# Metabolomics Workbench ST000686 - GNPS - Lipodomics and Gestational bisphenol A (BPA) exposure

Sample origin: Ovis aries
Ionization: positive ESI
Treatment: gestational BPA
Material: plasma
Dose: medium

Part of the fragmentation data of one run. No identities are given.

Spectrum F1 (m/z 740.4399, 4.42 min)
88.0755  1; 88.1128  9; 184.0718  10; 283.1115  1; 339.1698  1; 597.2702  2; 620.7786  1; 653.3345  23; 723.4377  1; 740.4383  100

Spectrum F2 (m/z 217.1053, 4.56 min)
98.9743  16; 111.0454  7; 157.0128  8; 157.0827  4; 157.0995  3; 173.0798  6; 217.1025  100

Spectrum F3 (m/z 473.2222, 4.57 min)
147.0189  13; 147.1154  5; 165.0300  6; 210.9900  3; 229.0005  5; 305.0319  5; 361.0949  10; 361.1899  4; 417.1574  100; 473.2202  40

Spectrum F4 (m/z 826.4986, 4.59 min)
184.0717  8; 185.0750  2; 186.0754  1; 390.1627  2; 608.3282  3; 790.5690  1; 808.5733  25; 826.4947  100

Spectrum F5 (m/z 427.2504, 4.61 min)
164.9838  10; 179.0009  22; 180.9769  5; 194.9942  6; 197.0097  4; 210.9921  3; 247.0644  13; 261.0746  4; 367.3310  3; 427.2503  100

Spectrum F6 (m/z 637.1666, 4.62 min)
223.0520  7; 328.9799  8; 417.0772  5; 453.1230  6; 479.0823  8; 509.1852  6; 581.1034  100; 581.2449  21; 621.3082  15; 637.1655  93

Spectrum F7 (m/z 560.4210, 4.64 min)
88.0742  6; 88.1124  39; 137.1329  2; 285.2527  4; 305.1295  3; 361.1904  5; 397.3071  2; 417.2541  10; 473.3112  24; 560.4208  100

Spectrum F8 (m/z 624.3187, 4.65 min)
223.0513  3; 224.0547  2; 281.1196  2; 455.1288  4; 456.1289  4; 511.1883  8; 512.1917  13; 567.2535  4; 568.2556  11; 624.3174  100

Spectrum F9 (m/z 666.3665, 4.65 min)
223.0507  2; 271.2041  1; 279.1131  2; 335.1751  2; 433.1498  2; 453.1220  4; 509.1829  12; 565.2461  9; 621.3076  97; 666.3665  100

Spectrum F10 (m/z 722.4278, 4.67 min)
100.1118  3; 102.1275  21; 279.1129  1; 335.1759  2; 453.1228  2; 509.1851  7; 565.2474  5; 621.3102  70; 623.3175  1; 722.4248  100

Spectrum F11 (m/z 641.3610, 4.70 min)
280.1174  2; 455.1274  3; 456.1301  3; 510.1886  2; 511.1897  10; 512.1931  15; 567.2527  4; 568.2546  14; 623.3132  4; 624.3179  100

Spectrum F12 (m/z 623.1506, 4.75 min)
223.0511  19; 224.0546  15; 280.1174  17; 336.1802  17; 454.1254  23; 455.1282  28; 510.1881  57; 511.1910  100; 566.2502  22; 567.2536  77

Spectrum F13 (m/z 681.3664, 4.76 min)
215.1426  5; 223.0515  10; 271.2057  13; 279.1145  15; 335.1772  22; 453.1224  21; 509.1846  56; 565.2472  65; 621.3093  100; 681.3694  5

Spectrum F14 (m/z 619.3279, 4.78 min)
145.0620  13; 321.1544  47; 335.1819  24; 337.1545  100; 509.1807  26; 525.8915  30; 533.2285  12; 559.9437  25; 563.2337  12; 601.5115  43

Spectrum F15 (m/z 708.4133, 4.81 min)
88.0765  29; 88.1132  100; 509.1840  5; 565.2456  4; 621.3075  43; 643.2900  2; 706.1216  6

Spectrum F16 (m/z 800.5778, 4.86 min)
184.0731  31; 643.2905  2; 782.5663  100; 800.5766  74

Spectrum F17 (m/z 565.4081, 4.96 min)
223.0515  23; 271.2059  14; 279.1150  21; 321.0266  11; 413.3266  16; 431.3362  17; 453.1238  35; 509.1823  97; 535.2463  17; 565.4056  100

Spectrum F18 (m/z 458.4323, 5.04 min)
98.0965  6; 116.1085  4; 156.1373  26; 174.1483  100; 324.2684  4; 325.3092  92; 440.4066  9

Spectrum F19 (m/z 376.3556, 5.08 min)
88.1135  3; 98.9744  3; 256.9639  70; 274.9765  11; 279.0538  1; 317.0161  1; 376.3535  100

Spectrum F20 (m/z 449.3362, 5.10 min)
59.0626  100; 59.0869  6; 83.0849  3; 91.0554  3; 347.2912  9; 350.3435  4; 366.9940  7; 417.3788  15; 431.2171  8; 431.3900  4

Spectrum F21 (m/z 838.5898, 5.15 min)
184.0723  24; 601.3659  1; 653.2892  1; 779.4521  2; 779.4751  2; 782.4194  9; 820.5845  89; 835.8923  2; 838.5925  100

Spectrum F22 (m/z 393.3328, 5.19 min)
149.0224  33; 150.0257  23; 151.0266  17; 167.0326  3; 168.0360  3; 169.0394  2; 184.0722  10; 185.0763  2; 281.1678  4; 393.3329  100

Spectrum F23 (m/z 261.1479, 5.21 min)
98.9756  100; 99.9795  40; 140.0022  27; 141.0038  15; 141.0384  4; 159.0334  29; 160.0327  53; 201.0612  10; 220.0938  8; 242.9754  11

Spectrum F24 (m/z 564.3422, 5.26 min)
149.0219  2; 163.1085  1; 203.1423  2; 217.1567  2; 219.1729  71; 260.1628  25; 303.1682  1; 346.1749  46; 562.5310  1; 564.3406  100

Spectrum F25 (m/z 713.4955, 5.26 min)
86.0964  1; 162.9541  2; 184.0727  9; 260.1644  1; 530.4326  3; 631.4370  1; 654.4252  15; 695.6957  1; 711.1939  1; 713.4949  100

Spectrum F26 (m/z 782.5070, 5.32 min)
184.0721  21; 219.1739  11; 260.1643  8; 346.1761  8; 540.4720  14; 564.3402  11; 664.4704  7; 724.5427  13; 764.5563  43; 782.5073  100

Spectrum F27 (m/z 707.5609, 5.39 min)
184.0733  2; 494.4862  2; 500.4805  2; 518.4862  1; 524.4985  15; 648.4899  28; 707.5635  100

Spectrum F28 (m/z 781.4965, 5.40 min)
129.1007  2; 184.0734  3; 540.4730  13; 598.4855  1; 664.4664  30; 722.4705  1; 723.5413  76; 731.5076  1; 778.9822  3; 781.4953  100

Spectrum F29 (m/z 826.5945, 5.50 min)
184.0726  27; 643.4679  1; 767.4586  2; 808.5829  100; 826.5931  61

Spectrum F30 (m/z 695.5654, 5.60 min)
184.0730  7; 482.4888  2; 488.4802  2; 506.4865  1; 512.4979  16; 580.5295  1; 610.3147  1; 636.4919  26; 693.3246  1; 695.5640  100

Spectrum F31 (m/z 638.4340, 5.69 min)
88.0752  3; 88.1125  24; 223.0518  6; 279.1123  3; 453.1216  10; 509.1820  24; 551.3228  6; 565.2457  18; 621.3052  100; 638.4295  88

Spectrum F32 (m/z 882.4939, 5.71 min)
184.0702  2; 219.1713  2; 317.1398  1; 446.1573  10; 464.1686  1; 664.3268  10; 667.5160  3; 791.5010  1; 864.6492  2; 882.4916  100

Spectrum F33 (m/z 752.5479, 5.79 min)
146.9806  15; 184.0723  9; 547.4708  22; 569.4526  82; 653.4422  5; 693.4456  100

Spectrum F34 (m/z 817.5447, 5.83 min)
179.1049  5; 184.0722  9; 219.1731  28; 235.1695  3; 470.2302  3; 632.3312  3; 688.3971  5; 725.5555  2; 744.4527  6; 817.5448  100

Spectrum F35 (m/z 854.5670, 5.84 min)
184.0725  35; 671.4888  2; 795.4813  2; 836.6140  75; 854.5665  100

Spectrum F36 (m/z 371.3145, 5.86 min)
118.9196  23; 121.0269  20; 129.0544  51; 147.0648  17; 149.0227  50; 162.9457  100; 180.9594  24; 264.2659  33; 362.2572  82; 362.7575  30

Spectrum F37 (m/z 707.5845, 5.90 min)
124.9995  4; 166.0607  1; 184.0724  38; 185.0753  12; 186.0768  13; 187.0793  3; 188.0835  1; 502.4980  2; 703.5722  1; 707.5851  100

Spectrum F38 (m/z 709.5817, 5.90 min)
86.0976  1; 184.0728  4; 185.0746  1; 359.2586  1; 496.5063  2; 502.5004  1; 520.5083  1; 526.5161  15; 650.5092  28; 709.5824  100

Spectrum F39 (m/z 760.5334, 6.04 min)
146.9818  5; 184.0727  100; 185.0759  15; 186.0768  14; 478.3279  4; 555.4766  4; 577.4573  17; 701.4498  67; 758.0977  4

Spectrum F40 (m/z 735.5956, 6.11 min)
184.0721  4; 520.5048  1; 522.5204  2; 528.5123  3; 546.5217  2; 552.5308  12; 669.4739  1; 676.5228  24; 706.0179  3; 735.5933  100

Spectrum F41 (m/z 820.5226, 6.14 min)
162.9547  2; 184.0724  7; 599.5029  1; 621.4788  3; 637.4573  1; 745.4702  1; 761.4500  15; 803.5632  1; 804.5481  1; 820.5225  100

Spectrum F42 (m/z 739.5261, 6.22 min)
146.9807  2; 516.5123  1; 534.5206  1; 556.5053  60; 680.4980  100; 737.1897  2

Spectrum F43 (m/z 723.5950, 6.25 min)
86.0952  1; 184.0736  1; 186.0865  1; 265.1210  1; 510.5186  2; 516.5071  1; 534.5213  1; 540.5316  12; 664.5234  25; 723.5956  100

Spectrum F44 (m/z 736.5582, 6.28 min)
124.9985  3; 184.0723  30; 516.5105  8; 534.5213  6; 595.5084  2; 670.4312  2; 677.4555  1; 707.0250  4; 707.5249  3; 736.5610  100

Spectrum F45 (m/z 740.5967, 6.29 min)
184.0723  33; 556.5054  10; 557.5071  59; 599.5004  2; 680.4948  10; 681.4993  100; 738.1914  3

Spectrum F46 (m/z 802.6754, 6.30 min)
86.0973  9; 184.0722  9; 198.0865  3; 219.1745  1; 579.5342  2; 619.4691  3; 731.6028  4; 743.4553  4; 784.5784  2; 802.6750  100

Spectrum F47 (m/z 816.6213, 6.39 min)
184.0724  26; 633.4800  3; 757.4761  3; 758.5644  100; 798.6391  1

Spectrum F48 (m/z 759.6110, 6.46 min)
86.0979  3; 124.9999  7; 184.0728  100; 185.0752  44; 496.3389  2; 497.3426  3; 503.3323  1; 576.5061  1; 757.1267  10

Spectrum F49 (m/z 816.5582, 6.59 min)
86.0973  10; 184.0725  100; 198.0887  9; 506.3544  4; 633.5286  5; 745.6222  12; 757.4758  7; 758.5660  97; 808.5870  7; 814.0667  4

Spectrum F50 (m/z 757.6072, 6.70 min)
146.9817  4; 184.0731  63; 185.0762  3; 552.5074  5; 573.4843  2; 574.4881  12; 697.4778  2; 698.4814  18; 739.6126  2; 757.6122  100

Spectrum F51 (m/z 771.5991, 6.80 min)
184.0725  17; 185.0762  5; 186.0767  3; 478.3272  1; 504.3461  1; 578.5319  1; 723.4860  1; 760.5842  3; 761.5911  2; 771.5963  100

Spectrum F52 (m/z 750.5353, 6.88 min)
184.0722  35; 185.0751  6; 283.2629  4; 361.2743  25; 364.2650  4; 387.2889  12; 390.2760  19; 609.5150  7; 744.5921  4; 750.5404  100

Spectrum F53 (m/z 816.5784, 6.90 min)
184.0734  11; 463.3286  2; 464.3335  2; 478.3259  2; 504.3455  2; 506.3591  2; 550.3293  2; 633.5224  4; 757.5140  16; 816.5822  100

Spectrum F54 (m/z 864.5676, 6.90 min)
104.1074  2; 146.9821  2; 184.0725  10; 185.0765  1; 577.5234  2; 599.4997  7; 723.4880  15; 782.5658  77; 856.5826  2; 864.5694  100

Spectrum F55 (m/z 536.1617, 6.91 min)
147.0658  11; 221.0821  6; 281.0502  91; 299.0596  17; 326.9645  14; 341.0183  9; 415.0357  27; 503.1076  34; 519.1386  27; 536.1649  100

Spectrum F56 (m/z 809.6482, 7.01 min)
146.9807  10; 184.0726  100; 185.0761  4; 604.5376  14; 625.5146  9; 626.5188  60; 749.5083  9; 750.5117  80; 786.5999  6; 806.9821  4

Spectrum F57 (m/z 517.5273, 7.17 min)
264.2677  95; 265.2420  1; 265.2713  100; 270.2779  1; 271.2802  1

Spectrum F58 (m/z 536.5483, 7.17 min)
252.2674  5; 253.2707  10; 264.2677  54; 265.2714  100; 266.2746  51; 282.2784  7; 283.2822  14; 284.2854  8; 506.5188  6; 518.5190  21

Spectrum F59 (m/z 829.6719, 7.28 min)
184.0722  26; 215.1434  2; 223.0506  5; 271.2036  4; 279.1138  7; 463.3277  5; 769.5893  4; 770.5209  4; 771.5997  2; 829.6757  100

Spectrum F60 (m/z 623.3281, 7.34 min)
271.2037  6; 335.1782  5; 438.1297  9; 493.1860  5; 494.1904  14; 549.2501  7; 550.2538  33; 567.2629  8; 606.3169  100; 623.3254  50

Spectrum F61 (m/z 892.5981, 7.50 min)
605.5510  2; 627.5300  7; 751.5212  13; 810.5950  84; 811.6098  1; 836.6028  1; 892.5975  100

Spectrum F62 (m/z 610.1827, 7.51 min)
221.0846  11; 266.9980  6; 281.0503  11; 299.0603  3; 355.0688  63; 400.9828  8; 415.0363  6; 575.5001  3; 577.1273  4; 610.1837  100

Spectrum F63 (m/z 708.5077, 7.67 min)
383.1410  1; 439.2023  3; 495.2642  19; 551.3269  23; 607.3890  31; 663.4515  64; 667.2358  3; 708.5097  100

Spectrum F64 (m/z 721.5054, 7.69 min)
59.0622  8; 184.0743  1; 353.2277  2; 369.3494  1; 370.3547  1; 579.5349  1; 580.5360  11; 719.1978  1; 721.5056  100

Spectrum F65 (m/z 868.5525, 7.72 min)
184.0730  2; 627.5267  4; 685.6254  1; 751.5212  9; 783.5768  2; 809.6165  2; 810.5945  37; 811.6091  2; 812.6151  2; 868.5548  100

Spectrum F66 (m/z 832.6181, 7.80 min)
146.9809  6; 184.0726  18; 627.5310  8; 638.5850  32; 649.5155  88; 652.6216  18; 670.6346  32; 762.5768  23; 773.5056  100; 821.6481  10

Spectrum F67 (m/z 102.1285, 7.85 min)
53.0051  1; 57.0717  2; 58.0677  11; 59.8975  1; 60.0470  48; 60.0834  34; 60.8866  1; 72.0811  1; 74.0978  6; 102.1290  100

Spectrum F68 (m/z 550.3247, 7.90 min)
225.1249  4; 281.1870  3; 309.1856  19; 365.2451  81; 370.0021  4; 421.3067  24; 438.2031  18; 494.2632  33; 532.5129  5; 550.3236  100

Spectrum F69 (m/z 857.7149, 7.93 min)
86.0976  5; 184.0712  2; 674.5152  7; 754.5481  3; 786.6345  8; 797.6183  3; 798.5055  6; 798.5663  3; 799.6436  2; 857.7064  100

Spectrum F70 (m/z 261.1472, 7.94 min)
98.9744  100; 99.9795  27; 140.0015  36; 141.0026  39; 159.0316  19; 160.0347  31; 177.0429  19; 178.0551  30; 201.0923  24; 203.1028  12

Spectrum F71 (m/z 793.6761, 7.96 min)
184.0726  6; 264.2648  1; 265.2730  1; 580.5987  1; 604.5938  1; 610.5400  1; 610.6094  9; 734.5168  3; 734.6058  19; 793.6743  100

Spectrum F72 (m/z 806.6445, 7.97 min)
184.0723  5; 586.5950  1; 623.5006  5; 623.6151  1; 747.4913  3; 747.5258  3; 747.6045  2; 777.1046  1; 777.6057  1; 806.6453  100

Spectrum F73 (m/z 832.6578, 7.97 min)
184.0736  2; 612.6027  2; 627.5341  2; 630.6172  2; 649.5154  16; 773.5081  19; 774.6357  3; 803.1234  2; 803.6248  2; 832.6595  100

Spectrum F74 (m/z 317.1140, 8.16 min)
67.0562  3; 98.9747  10; 196.9537  6; 256.9642  73; 258.2549  2; 274.9738  23; 275.1869  2; 299.1968  6; 299.2383  2; 317.1143  100

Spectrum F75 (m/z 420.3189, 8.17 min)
162.9456  17; 222.0180  6; 240.0273  3; 264.2670  10; 313.0038  5; 325.0406  8; 403.1454  4; 411.3136  16; 411.8154  6; 420.3190  100

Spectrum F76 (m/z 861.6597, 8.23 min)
678.5499  4; 678.6136  6; 764.5908  7; 802.5397  4; 802.6091  15; 823.6619  19; 824.6697  6; 831.6456  11; 832.1470  7; 861.6669  100

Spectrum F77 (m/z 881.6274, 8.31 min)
640.5972  10; 764.5902  23; 796.6136  2; 821.7072  2; 822.6307  1; 823.6621  62; 881.6209  100

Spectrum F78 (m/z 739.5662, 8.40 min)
146.9809  1; 282.2772  1; 335.2198  3; 556.5063  10; 679.5406  1; 680.4960  16; 701.5380  1; 703.5641  23; 709.2838  1; 739.5631  100

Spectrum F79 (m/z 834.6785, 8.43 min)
184.0723  3; 614.6220  1; 632.6324  1; 651.5306  1; 775.5245  1; 775.5768  1; 805.1361  1; 805.6382  1; 831.9861  1; 834.6770  100

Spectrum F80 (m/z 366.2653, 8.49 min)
88.0758  38; 88.1122  100; 279.0920  3; 279.1090  2; 366.2633  3

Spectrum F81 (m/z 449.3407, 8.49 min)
57.0708  9; 59.0620  100; 93.0729  11; 224.0631  44; 389.1841  31; 410.3336  28; 419.3393  80; 419.8362  12; 428.3456  91; 428.8392  41

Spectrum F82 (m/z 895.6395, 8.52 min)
627.5286  1; 654.6130  6; 778.6047  18; 810.5950  4; 810.6561  1; 835.6583  1; 837.6803  56; 838.6855  1; 877.7366  1; 895.6398  100

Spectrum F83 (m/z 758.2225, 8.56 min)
184.0716  4; 221.0824  4; 281.0494  17; 299.0598  4; 341.0160  8; 355.0680  6; 415.0345  6; 429.0862  10; 503.1050  15; 758.2198  100

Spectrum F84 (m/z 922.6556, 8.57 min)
654.6151  4; 778.6044  15; 837.6782  62; 838.6773  1; 840.6837  1; 864.6949  2; 922.6556  100

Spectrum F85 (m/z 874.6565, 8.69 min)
668.6334  2; 691.5985  2; 792.6231  2; 807.4509  1; 815.4932  1; 815.5903  15; 839.5170  2; 851.6926  1; 856.6457  1; 874.6654  100

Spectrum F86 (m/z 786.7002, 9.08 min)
88.1118  8; 184.0718  100; 685.5505  15; 699.5932  5; 786.6938  49

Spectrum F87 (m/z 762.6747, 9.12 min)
100.1119  8; 184.0727  100; 185.0771  4; 333.1725  4; 760.1198  3; 762.6741  60

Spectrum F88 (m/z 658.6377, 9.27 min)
360.3515  16; 640.6288  100; 658.6448  13

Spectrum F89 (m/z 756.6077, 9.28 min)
184.0716  2; 337.2408  18; 355.2512  7; 397.2924  3; 415.3044  1; 416.3091  1; 636.5348  1; 696.5827  38; 714.5900  1; 756.6050  100

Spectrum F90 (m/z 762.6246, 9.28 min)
184.0728  18; 337.2435  1; 343.2563  2; 679.6906  1; 680.6185  100; 702.5973  6

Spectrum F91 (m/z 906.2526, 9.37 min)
221.0833  4; 281.0501  4; 341.0171  4; 355.0697  13; 429.0880  20; 578.5255  2; 623.5001  2; 624.5068  3; 650.5212  2; 906.2579  100

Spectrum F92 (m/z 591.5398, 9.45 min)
121.1017  1; 123.1189  1; 149.1337  2; 265.2514  3; 267.2645  3; 559.5427  4; 573.5381  2; 573.5642  4; 574.4071  3; 591.5319  100

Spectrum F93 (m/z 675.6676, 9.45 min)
281.2848  1; 285.1648  1; 360.3487  17; 559.5522  1; 640.6262  100; 643.5962  4; 657.6445  5; 658.6479  1; 675.6677  20

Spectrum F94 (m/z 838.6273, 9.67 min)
184.0721  6; 655.6144  3; 761.5039  13; 773.5405  11; 779.6108  7; 780.5433  2; 791.5512  7; 803.5898  1; 821.6011  1; 838.6255  100

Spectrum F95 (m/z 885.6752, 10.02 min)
564.5065  1; 566.5286  1; 586.4797  1; 868.7431  1; 877.7122  1; 882.7956  1; 882.8871  1; 885.6718  100

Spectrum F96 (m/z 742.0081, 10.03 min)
184.0715  2; 576.8378  2; 577.8486  28; 659.9276  12; 706.6738  1; 723.6896  1; 739.6139  1; 742.0054  100

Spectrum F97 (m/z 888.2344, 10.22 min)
575.5016  5; 581.8315  3; 582.8394  6; 583.8376  7; 595.4764  4; 614.8979  3; 615.8969  10; 871.7639  3; 877.7250  71; 888.2319  100

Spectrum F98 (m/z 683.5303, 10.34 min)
315.1943  3; 341.0154  3; 410.4138  1; 413.2980  1; 564.5754  13; 579.5318  3; 667.5555  2; 683.5275  100

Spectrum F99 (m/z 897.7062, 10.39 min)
621.4856  1; 627.5306  1; 640.5298  1; 815.7356  1; 879.8077  1; 891.7360  11; 897.7154  100

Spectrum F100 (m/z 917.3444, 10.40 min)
610.8914  3; 611.8773  18; 612.8827  97; 613.8890  75; 614.8918  12; 914.3890  2; 917.3414  100

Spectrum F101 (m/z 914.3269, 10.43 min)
577.5189  1; 608.8585  5; 609.8646  50; 610.8713  56; 611.8772  44; 612.8829  26; 613.8886  11; 614.8914  1; 911.3757  1; 914.3243  100

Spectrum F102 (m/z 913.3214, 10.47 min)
591.5324  2; 592.5396  3; 608.8599  23; 609.8660  27; 610.8732  23; 611.8781  16; 612.8841  9; 613.8898  4; 896.7730  2; 913.3194  100

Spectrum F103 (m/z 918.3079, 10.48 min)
611.8791  2; 612.8845  17; 613.8907  100; 614.8951  18; 615.8953  1; 915.3958  1

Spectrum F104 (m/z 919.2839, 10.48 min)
612.8829  6; 613.8910  61; 614.8945  100; 615.8970  8; 916.3812  1

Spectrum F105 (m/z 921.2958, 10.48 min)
613.8867  1; 614.8928  2; 615.8972  1; 616.8994  1; 633.8592  1; 921.2936  100

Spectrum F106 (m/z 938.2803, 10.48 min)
313.2524  1; 591.5308  5; 615.8967  1; 617.5485  2; 625.5185  1; 639.5331  4; 651.5305  3; 921.2980  20; 921.7914  5; 938.2729  100

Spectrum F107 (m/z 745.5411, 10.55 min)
147.1163  1; 184.0729  7; 185.0728  1; 229.1929  2; 317.1777  29; 369.3523  18; 377.2019  3; 685.6750  2; 727.7346  6; 745.5419  100

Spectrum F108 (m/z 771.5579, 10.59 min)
147.1165  1; 161.1312  1; 184.0722  1; 189.1615  1; 243.2091  1; 343.1924  54; 361.2008  1; 369.3507  16; 403.2100  2; 771.5564  100

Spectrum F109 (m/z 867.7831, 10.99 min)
579.5325  49; 580.5365  100; 865.0173  1

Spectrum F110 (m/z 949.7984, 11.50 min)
301.2144  1; 650.6173  1; 667.5368  9; 669.5550  12; 676.6260  1; 693.5535  2; 949.7930  100

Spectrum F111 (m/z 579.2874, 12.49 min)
253.2508  2; 301.1400  100; 579.2891  14
